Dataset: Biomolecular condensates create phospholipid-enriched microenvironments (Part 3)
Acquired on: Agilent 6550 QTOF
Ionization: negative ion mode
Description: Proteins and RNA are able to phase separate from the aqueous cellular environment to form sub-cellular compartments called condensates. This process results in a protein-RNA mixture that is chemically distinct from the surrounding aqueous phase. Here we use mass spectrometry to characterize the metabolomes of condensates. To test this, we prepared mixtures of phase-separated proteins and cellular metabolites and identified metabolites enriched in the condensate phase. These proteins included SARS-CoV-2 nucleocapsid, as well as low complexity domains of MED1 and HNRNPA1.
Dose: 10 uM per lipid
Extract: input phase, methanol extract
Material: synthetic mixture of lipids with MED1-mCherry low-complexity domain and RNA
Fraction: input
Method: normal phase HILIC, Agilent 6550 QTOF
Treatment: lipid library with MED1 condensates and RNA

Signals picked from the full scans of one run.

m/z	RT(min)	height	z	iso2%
210.988	25.70	8.4e3	-	-
213.036	25.70	7.8e3	-	-
224.008	25.70	7.7e3	-	-
308.034	25.70	6.3e3	-	-
143.034	25.70	5.0e3	-	-
285.043	25.70	3.9e3	-	-
324.991	25.70	3.9e3	-	-
633.186	25.70	3.6e3	-	-
310.024	25.71	4.1e4	-	-
267.014	25.71	3.8e4	-	-
222.011	25.71	1.6e4	-	-
207.995	25.71	1.5e4	-	-
127.002	25.71	7.6e3	-	-
665.093	25.71	5.8e3	-	-
165.092	25.71	4.3e3	-	-
299.006	25.71	3.6e3	-	-
419.106	25.71	3.1e3	-	-
266.017	25.73	3.6e4	-	-
309.027	25.73	2.1e4	-	-
265.026	25.73	1.6e4	-	-
353.032	25.73	9.8e3	-	-
463.181	25.73	5.5e3	-	-
278.996	25.73	4.7e3	-	-
352.033	25.73	4.3e3	-	-
280.984	25.73	4.0e3	-	-
455.007	25.73	3.5e3	-	-
739.046	25.73	3.3e3	-	-
679.108	25.75	6.5e3	-	-
359.001	25.75	5.3e3	-	-
205.030	25.75	5.0e3	-	-
211.061	25.75	3.7e3	-	-
172.030	25.76	7.2e3	-	-
336.022	25.76	3.5e3	-	-
233.043	25.78	2.9e4	-	-
293.016	25.78	5.6e3	-	-
717.063	25.78	4.7e3	-	-
201.077	25.78	3.6e3	-	-
178.017	25.81	5.9e3	-	-
205.051	25.81	4.4e3	-	-
42.002	25.83	1.9e4	-	-
